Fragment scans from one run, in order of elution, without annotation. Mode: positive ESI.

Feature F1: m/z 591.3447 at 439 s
591.347 13
468.248 12
466.237 3
358.281 9
357.278 33
344.170 7
343.165 15
339.269 3
304.174 7
303.169 41
301.154 8
247.169 5
215.179 4
201.163 3
181.105 9
180.101 100
175.147 5
164.070 4
161.133 5
140.067 3
135.117 3
124.075 5

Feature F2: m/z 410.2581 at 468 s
393.207 15
374.272 20
373.273 15
357.268 23
356.265 25
355.262 100
337.250 43
320.245 23
261.187 14
245.189 14
241.197 22
241.156 16
223.137 16
213.162 17
185.131 15
175.109 15
163.144 16
159.114 26
147.117 17
145.098 24
135.118 18
133.102 19

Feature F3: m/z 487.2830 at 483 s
430.211 9
429.203 23
428.208 15
381.269 10
372.180 12
344.176 11
326.182 19
287.186 10
252.161 9
229.119 10
217.077 9
205.159 10
195.107 10
169.091 10
163.116 16
162.111 100
156.039 9
149.130 19
145.103 10
118.093 10
104.039 9
103.040 9

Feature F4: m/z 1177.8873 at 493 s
786.595 1
785.593 3
393.299 2
376.293 3
375.289 14
359.285 3
358.283 32
357.898 1
357.281 100
340.272 1
339.268 4
275.200 1
195.138 1

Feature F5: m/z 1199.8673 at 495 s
808.577 2
807.575 5
805.529 2
787.528 1
611.429 1
434.295 6
433.291 20
417.285 5
416.285 30
415.282 100
358.281 3
357.279 11

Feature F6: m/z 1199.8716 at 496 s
808.581 2
807.574 4
805.532 1
449.249 1
435.300 1
434.298 6
433.293 21
417.289 4
416.286 28
415.283 100
359.277 1
358.280 3
357.278 8

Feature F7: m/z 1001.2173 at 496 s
842.553 6
841.552 7
824.548 5
823.544 4
807.526 7
806.537 8
805.525 27
788.519 5
787.518 5
449.253 13
432.254 4
431.248 4
417.278 4
416.283 11
415.282 37
375.284 5
359.289 10
358.283 28
357.279 100
221.153 8
203.180 4
135.119 5

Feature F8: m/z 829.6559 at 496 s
459.345 9
419.348 10
417.337 8
416.282 9
415.276 8
402.341 11
401.341 39
384.332 35
383.330 97
365.319 20
359.287 11
358.283 28
357.279 100
339.264 8
301.248 10
255.211 14
203.182 8
189.163 13
164.147 8
161.132 8
135.115 10
127.112 13

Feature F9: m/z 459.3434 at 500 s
459.342 100
457.343 17
450.268 24
449.253 39
447.225 37
440.755 19
431.245 24
429.207 51
412.198 20
411.198 50
407.156 20
379.242 17
359.293 23
357.278 35
275.200 27
201.168 25
181.121 23
165.088 17
163.145 26
147.117 42
126.020 19
93.068 17

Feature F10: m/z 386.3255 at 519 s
386.328 100
327.254 47
307.145 15
279.073 16
275.152 17
249.099 15
239.186 17
231.081 16
215.172 17
214.173 18
195.062 28
188.151 25
174.006 16
160.974 16
158.079 18
157.098 21
144.124 17
144.102 16
135.074 15
108.097 17
107.087 17
105.070 23

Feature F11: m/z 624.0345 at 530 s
624.029 5
622.029 100
558.017 7
541.006 2
540.005 13
477.989 5
475.995 4
456.989 1
455.987 4
415.970 3
413.975 3
395.969 1
393.969 4
353.954 1
352.944 1
351.961 3
349.969 1
331.954 3
289.943 2
274.931 2
245.934 1
142.938 1

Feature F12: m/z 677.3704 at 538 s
677.371 100
652.330 6
543.912 5
543.578 6
515.315 19
502.326 5
501.331 6
422.740 5
395.243 6
385.063 5
373.135 6
351.280 7
335.213 6
330.003 7
313.173 5
305.214 6
223.961 5
221.061 6
194.153 6
158.960 6
104.108 8
69.058 5

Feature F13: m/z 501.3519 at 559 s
501.353 100
499.372 39
498.346 13
459.243 20
443.225 10
411.898 10
387.176 10
345.177 10
339.219 11
333.294 9
313.278 11
309.032 10
302.207 9
297.139 9
272.852 9
230.906 9
226.155 11
209.849 11
193.077 10
182.936 10
170.996 10
121.104 9

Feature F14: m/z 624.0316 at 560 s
624.036 2
622.028 100
559.014 1
558.014 5
540.003 16
478.986 2
477.989 5
475.989 3
457.977 1
455.985 3
415.968 2
413.974 3
393.968 4
353.955 2
351.958 2
349.961 1
333.949 2
331.952 2
311.946 2
309.953 1
288.932 1
269.936 2

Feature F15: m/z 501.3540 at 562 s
501.352 100
499.372 51
459.244 14
445.264 57
441.223 15
358.059 17
347.223 14
345.140 17
338.971 16
327.182 20
318.972 22
293.038 15
275.192 14
211.980 14
174.019 28
150.134 15
148.035 15
141.000 15
131.993 15
130.089 15
123.118 14
104.108 39

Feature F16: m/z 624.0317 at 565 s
624.036 4
622.028 100
558.015 4
541.006 4
540.005 12
477.984 6
475.991 4
457.978 2
455.988 7
416.960 2
415.969 3
413.978 2
411.977 2
393.970 4
351.958 3
333.944 1
331.954 3
311.950 1
290.927 1
289.943 1
212.914 1
165.092 1

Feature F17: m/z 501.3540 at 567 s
501.353 100
499.380 27
469.357 8
445.247 6
443.251 16
441.323 8
406.314 7
366.107 8
331.221 6
327.096 6
320.205 6
318.067 7
313.275 13
301.938 6
292.113 6
285.257 6
260.874 6
228.112 7
156.009 6
141.045 7
123.120 7
105.066 6

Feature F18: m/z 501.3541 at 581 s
501.354 100
499.369 36
495.320 13
483.024 13
459.329 11
443.430 12
441.330 17
438.151 16
395.231 12
364.185 12
355.227 15
337.196 12
323.128 12
291.964 12
282.097 13
267.722 11
253.134 13
225.098 12
196.004 12
173.915 11
171.108 14
135.120 12

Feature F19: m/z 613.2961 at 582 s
613.298 27
555.261 7
489.230 9
460.011 7
458.048 7
345.255 8
329.668 7
327.175 8
326.151 21
325.152 33
321.248 7
314.155 26
313.151 100
312.136 7
311.138 12
303.179 8
279.143 12
202.084 63
180.099 9
146.057 11
140.073 7
107.971 7

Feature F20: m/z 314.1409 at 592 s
295.230 9
293.163 11
275.159 12
273.111 18
255.107 15
254.122 9
195.029 9
181.062 9
173.011 9
168.988 9
154.155 10
150.027 17
149.022 100
146.992 9
142.938 9
140.048 9
133.030 9
109.099 16
102.954 9
97.969 11
92.064 9
91.055 40

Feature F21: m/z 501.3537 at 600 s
501.354 100
499.375 28
499.338 15
454.346 11
443.350 12
442.332 17
441.335 44
402.165 11
339.214 15
335.926 11
327.280 11
293.116 13
275.150 13
275.060 11
223.134 11
220.754 13
216.115 13
195.007 11
193.127 12
191.069 11
164.986 11
123.116 11

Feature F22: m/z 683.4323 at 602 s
683.430 100
678.598 11
597.140 9
571.332 9
563.434 10
559.835 9
529.160 10
472.695 9
437.049 9
409.175 11
407.232 13
388.268 9
386.679 11
385.172 9
368.236 10
349.018 9
322.207 13
287.956 10
257.173 11
257.141 10
211.147 12
176.921 9

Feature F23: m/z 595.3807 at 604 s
595.379 100
577.846 11
545.611 11
493.297 10
442.025 11
427.314 10
373.001 13
365.857 11
364.326 11
344.179 14
337.996 10
327.231 10
319.224 27
303.183 11
301.142 25
295.169 11
279.227 15
278.815 12
217.051 11
215.067 12
151.071 20
149.026 12

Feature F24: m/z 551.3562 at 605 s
551.355 100
549.276 13
543.658 11
497.269 10
392.951 9
354.190 13
331.221 13
330.893 9
303.141 12
301.136 17
226.937 9
220.006 9
204.059 11
192.947 9
191.979 12
177.106 9
155.067 10
152.153 9
146.027 9
135.127 9
114.054 11
111.039 9

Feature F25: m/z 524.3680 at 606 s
524.372 15
506.372 8
506.337 6
390.087 4
371.042 4
364.675 4
348.331 4
341.307 13
275.160 4
251.073 4
204.894 5
186.079 6
185.079 7
184.073 100
182.061 5
172.064 4
147.079 4
124.997 10
105.109 5
104.125 5
104.106 27
53.011 4

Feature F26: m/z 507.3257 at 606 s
507.325 100
503.217 9
483.356 9
422.054 9
393.199 9
369.227 10
356.113 10
351.220 10
343.201 9
340.206 10
339.285 14
333.206 10
329.051 10
301.144 13
268.125 10
257.014 9
222.921 10
207.758 12
160.007 10
158.995 12
130.037 10
124.042 10

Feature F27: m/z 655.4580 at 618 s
655.456 9
374.200 4
373.199 6
371.192 4
357.222 3
357.191 4
356.194 24
355.193 100
354.192 3
353.189 7
339.186 7
338.185 17
337.181 64
336.183 3
335.176 9
323.257 4
301.110 2
299.115 6
271.083 4
266.097 3
199.026 3
170.996 2

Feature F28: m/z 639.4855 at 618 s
639.487 17
376.244 8
375.239 32
375.189 4
358.230 16
357.230 100
357.118 4
345.242 5
343.219 5
342.215 5
341.211 5
341.166 5
340.222 11
339.286 5
339.217 94
337.179 8
335.254 7
323.252 5
322.216 7
321.207 16
195.132 4
165.088 6

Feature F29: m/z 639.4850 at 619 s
639.483 18
377.244 5
376.244 12
375.239 27
373.226 11
358.231 20
357.231 100
357.069 5
355.209 11
344.228 6
341.201 8
340.227 18
339.220 77
337.205 6
337.171 6
336.263 12
335.247 5
335.186 6
327.221 6
322.217 10
321.208 21
165.091 19

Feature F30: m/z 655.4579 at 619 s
655.452 8
653.384 7
483.334 12
371.186 8
357.198 9
356.194 33
355.192 100
354.196 8
353.184 9
346.272 5
339.181 6
338.185 29
337.181 67
336.181 13
335.174 10
261.217 6
199.031 5
198.999 6
185.008 6
174.987 6
165.090 14
152.901 7

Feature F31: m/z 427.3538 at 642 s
425.351 12
371.187 17
361.274 12
356.229 11
327.234 11
320.002 11
225.078 13
207.061 11
197.098 14
175.144 11
166.093 15
165.090 100
163.079 11
161.166 14
156.094 13
153.005 11
133.108 12
130.046 10
129.067 12
121.099 15
114.092 11
91.052 11

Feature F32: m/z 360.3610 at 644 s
360.360 99
338.211 5
337.199 7
285.106 6
269.301 17
268.299 100
258.181 5
255.134 5
253.255 6
239.124 5
230.158 7
226.945 7
175.963 6
163.074 8
161.129 5
148.985 5
147.117 6
137.147 6
122.099 6
116.056 5
97.099 5
91.054 11

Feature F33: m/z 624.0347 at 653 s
624.035 3
622.030 100
558.017 6
541.009 2
540.007 15
478.985 1
477.990 8
475.992 4
457.980 1
455.988 3
416.968 1
415.976 3
413.972 1
393.974 2
351.961 2
331.953 3
309.951 2
289.944 2
248.918 1
246.919 1
245.947 1
165.090 5

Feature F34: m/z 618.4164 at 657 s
558.014 55
540.004 100
478.973 15
477.989 91
475.998 20
457.981 19
455.989 43
416.958 15
415.970 27
413.972 32
393.971 26
391.959 15
353.969 20
351.963 17
336.944 19
333.954 18
331.949 18
301.136 16
248.978 15
247.931 14
206.974 15
164.958 20

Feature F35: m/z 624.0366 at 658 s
624.029 3
622.030 100
558.015 8
541.008 2
540.003 13
494.006 2
478.990 2
477.989 6
475.996 5
457.977 2
455.989 5
415.975 2
413.976 3
395.963 2
393.969 5
353.950 2
351.959 3
331.955 3
290.002 2
287.944 1
165.093 2
125.990 2

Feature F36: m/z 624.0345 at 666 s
624.027 3
622.030 100
558.019 5
541.011 2
540.006 14
493.998 1
477.989 5
475.991 4
455.990 5
415.971 3
413.979 3
393.968 4
391.968 2
353.957 2
351.954 2
331.951 2
290.924 2
289.944 2
287.946 1
269.938 2
247.931 1
245.935 2

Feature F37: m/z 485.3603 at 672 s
485.359 100
483.353 14
483.315 9
466.339 9
401.174 10
359.233 10
337.209 16
336.200 9
335.144 9
317.184 16
312.997 11
282.177 10
257.106 10
227.101 9
213.052 11
193.120 9
188.072 9
179.005 9
171.030 9
133.083 9
130.963 10
127.078 9

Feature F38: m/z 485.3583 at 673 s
485.359 100
483.345 9
482.823 12
482.273 9
455.151 8
400.016 11
390.052 9
388.331 10
377.842 8
365.229 8
365.157 10
327.186 9
313.215 9
255.105 10
235.057 11
228.181 9
225.943 9
214.997 9
175.094 10
163.122 10
140.066 9
140.032 9

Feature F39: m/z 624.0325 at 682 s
624.033 3
622.029 100
558.014 6
541.011 3
540.004 12
478.983 2
477.988 7
475.995 3
457.976 1
455.991 3
433.983 2
415.971 3
413.974 3
411.977 1
395.962 2
393.972 4
353.946 2
351.959 2
331.954 2
309.955 2
289.941 2
287.944 2

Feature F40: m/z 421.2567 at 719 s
419.267 10
386.300 9
365.305 10
355.196 22
337.201 13
336.192 9
322.000 11
291.122 11
271.089 10
256.838 9
251.061 10
231.054 9
221.010 9
209.130 9
194.053 10
173.129 10
172.142 18
171.136 100
152.931 12
148.076 11
127.116 9
125.884 12

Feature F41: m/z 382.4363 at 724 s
382.438 100
368.095 9
363.188 10
336.324 10
325.189 10
325.075 10
265.233 11
264.079 9
259.128 11
241.979 10
233.906 9
221.146 11
218.057 12
215.254 18
215.184 11
214.253 41
203.072 10
193.085 10
175.001 9
170.996 10
167.032 9
135.119 17

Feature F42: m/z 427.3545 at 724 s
427.357 13
271.200 11
235.102 12
233.150 13
229.155 11
205.123 13
203.106 15
193.110 11
191.105 11
185.023 11
177.089 18
175.108 18
173.131 12
167.020 11
165.090 100
163.115 11
163.076 13
159.117 12
156.979 14
151.075 12
143.002 14
139.076 11

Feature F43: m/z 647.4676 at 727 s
647.472 100
645.479 7
629.654 6
600.526 6
568.276 6
557.073 6
491.153 7
471.685 6
373.248 7
371.233 8
365.225 8
351.849 7
332.253 7
327.220 9
317.189 7
309.158 6
284.113 7
211.034 6
159.075 7
155.008 7
147.996 9
135.122 6

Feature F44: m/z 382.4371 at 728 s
382.439 100
380.280 7
350.289 7
345.240 7
341.226 7
335.220 8
321.372 7
299.711 7
298.130 7
295.182 9
274.790 10
214.252 14
211.942 7
203.999 8
160.974 7
141.085 7
135.124 8
133.101 8
127.989 7
123.117 8
115.960 8
109.101 13

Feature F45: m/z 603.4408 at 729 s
603.443 100
508.085 9
505.136 10
439.912 11
433.408 10
375.023 9
371.149 9
363.192 10
330.119 10
328.235 10
327.219 16
325.272 9
302.031 11
269.122 10
245.050 10
190.048 10
175.051 11
151.039 10
146.090 10
142.947 9
140.064 25
117.091 9

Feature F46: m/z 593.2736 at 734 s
593.274 100
591.324 3
591.257 4
564.236 4
535.260 4
534.256 17
533.254 25
520.359 3
506.221 4
505.227 5
503.253 4
493.255 5
487.242 4
461.236 6
460.223 5
445.357 3
432.188 3
344.166 3
335.173 3
313.201 3
252.265 3
236.137 3

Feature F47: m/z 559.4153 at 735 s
559.414 100
544.318 12
519.411 13
511.428 12
339.166 13
327.220 13
302.221 12
289.148 13
286.979 12
285.140 16
284.043 13
257.125 12
250.123 12
242.273 12
240.849 13
238.900 18
228.935 13
186.147 16
184.888 12
177.167 13
177.045 12
136.076 14

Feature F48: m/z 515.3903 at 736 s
515.391 100
513.476 8
513.367 9
480.176 9
470.080 8
451.089 8
399.134 11
373.193 8
351.194 8
308.110 8
286.003 8
285.126 9
264.098 9
233.126 8
220.854 10
211.046 9
191.952 9
187.026 8
161.057 9
160.911 10
130.087 9
107.049 10

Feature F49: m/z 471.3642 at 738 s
471.365 100
411.362 10
411.088 8
391.207 8
375.054 9
360.798 9
335.122 8
332.242 10
314.077 8
308.990 8
262.151 8
239.029 8
224.104 8
217.004 8
187.036 8
166.096 9
158.963 8
149.857 8
149.101 8
142.950 8
133.087 10
107.084 8

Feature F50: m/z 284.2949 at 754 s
284.296 100
282.218 14
269.222 17
257.186 12
240.105 13
231.169 12
230.861 13
228.890 15
220.887 12
188.069 13
187.150 12
152.153 15
147.093 14
143.086 12
136.073 12
135.119 16
134.097 14
133.101 13
125.966 12
125.098 12
109.101 20
102.089 19

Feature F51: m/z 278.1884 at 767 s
278.188 26
276.251 13
261.115 11
249.146 22
235.135 11
234.128 30
221.120 10
201.881 11
201.146 11
200.136 11
174.072 10
173.956 9
165.052 10
164.025 11
153.955 14
150.059 11
149.130 11
149.098 11
149.022 100
148.848 15
145.089 12
121.029 11

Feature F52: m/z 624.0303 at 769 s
624.027 3
622.027 100
558.013 4
541.014 3
540.005 15
477.988 4
475.994 3
457.991 1
455.985 3
415.968 3
413.973 5
395.967 4
393.971 6
391.975 1
373.962 2
353.951 2
331.953 2
329.956 2
291.936 2
289.934 1
245.934 2
168.002 1

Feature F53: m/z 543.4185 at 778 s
543.417 100
497.432 11
496.258 10
459.192 11
422.306 11
394.204 11
378.286 10
363.995 10
327.222 16
309.007 13
303.992 11
269.216 11
265.080 13
264.274 11
263.200 13
257.048 10
235.004 10
233.137 11
185.155 11
177.161 9
162.138 11
57.970 11

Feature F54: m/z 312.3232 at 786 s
312.322 100
310.305 14
296.087 7
285.290 7
268.296 8
254.143 7
246.243 8
245.277 7
245.219 7
230.875 7
230.139 8
225.152 8
194.100 9
191.877 8
191.167 8
184.895 7
173.095 11
145.063 9
130.124 8
126.093 7
122.103 8
109.060 8

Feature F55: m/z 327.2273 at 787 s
327.226 100
325.243 12
325.214 14
263.891 10
256.265 17
245.199 12
241.206 11
238.877 25
233.898 17
227.011 10
220.865 11
218.882 10
217.179 12
215.895 11
201.197 11
197.228 12
187.116 11
174.056 11
165.112 10
130.122 11
115.960 10
69.949 15

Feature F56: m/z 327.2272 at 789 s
327.229 100
325.207 21
308.235 15
303.289 13
286.281 14
285.276 38
257.268 21
256.262 56
250.138 14
234.895 19
226.738 12
190.094 12
177.161 11
172.168 22
172.115 13
167.145 12
144.136 13
128.980 11
118.967 11
116.876 12
110.100 12
107.086 14

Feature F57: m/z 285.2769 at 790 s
270.238 38
240.176 45
231.172 66
227.169 43
215.889 38
213.156 100
202.856 38
202.064 41
201.161 38
192.867 58
173.093 41
161.092 38
157.099 64
156.979 38
147.118 42
143.083 88
136.115 59
135.116 53
135.079 38
119.086 39
111.115 65
105.072 46

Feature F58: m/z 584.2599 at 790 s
584.256 5
523.240 1
302.155 2
301.151 9
300.140 19
299.138 100
298.125 2
297.123 7
288.144 4
287.132 4
286.130 23
285.119 1
284.116 1
271.143 2
271.105 2
269.102 5
240.121 2
228.121 1
227.116 4
225.105 1
224.107 1
211.084 2

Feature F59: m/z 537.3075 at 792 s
537.307 100
535.325 27
528.794 9
507.331 8
497.277 12
466.427 8
453.808 8
425.199 9
397.090 10
371.151 7
352.072 8
307.106 7
299.290 8
293.000 8
285.976 8
272.934 7
243.850 9
228.947 8
223.928 9
211.097 9
202.056 9
183.065 7

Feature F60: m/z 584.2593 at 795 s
584.262 3
542.282 3
526.254 2
464.214 3
302.155 8
301.152 92
300.140 19
299.137 100
297.122 4
289.148 5
288.145 37
287.136 4
286.128 27
273.155 5
273.122 5
272.113 2
271.139 3
271.107 4
259.106 3
229.135 3
226.111 3
211.084 2

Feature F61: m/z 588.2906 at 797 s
588.291 3
586.274 2
515.267 1
303.157 2
302.156 23
301.153 100
300.139 5
299.138 22
289.147 4
288.145 27
286.129 3
273.157 3
273.122 5
271.104 1
229.133 1
211.085 1

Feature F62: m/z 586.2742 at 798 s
586.278 2
515.265 2
303.157 2
302.155 13
301.153 100
300.140 7
299.137 37
289.149 6
288.145 23
287.132 3
286.130 7
273.158 3
273.119 4
271.142 2
271.105 1
229.131 2
227.117 2
213.102 1

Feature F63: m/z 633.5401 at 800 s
633.543 100
614.448 9
591.281 9
494.320 12
462.311 11
459.869 9
345.116 16
339.282 11
333.119 11
329.205 9
329.104 9
327.357 11
327.227 11
324.256 15
323.254 38
301.140 13
265.051 10
237.102 11
188.033 9
178.118 10
161.095 9
121.099 11

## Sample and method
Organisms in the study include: Homo sapiens, Rattus norvegicus
Acquired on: maXis
Preparation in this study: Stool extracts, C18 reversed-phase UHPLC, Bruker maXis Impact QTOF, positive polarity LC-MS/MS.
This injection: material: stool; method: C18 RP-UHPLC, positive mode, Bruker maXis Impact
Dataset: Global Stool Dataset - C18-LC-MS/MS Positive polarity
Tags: Stool
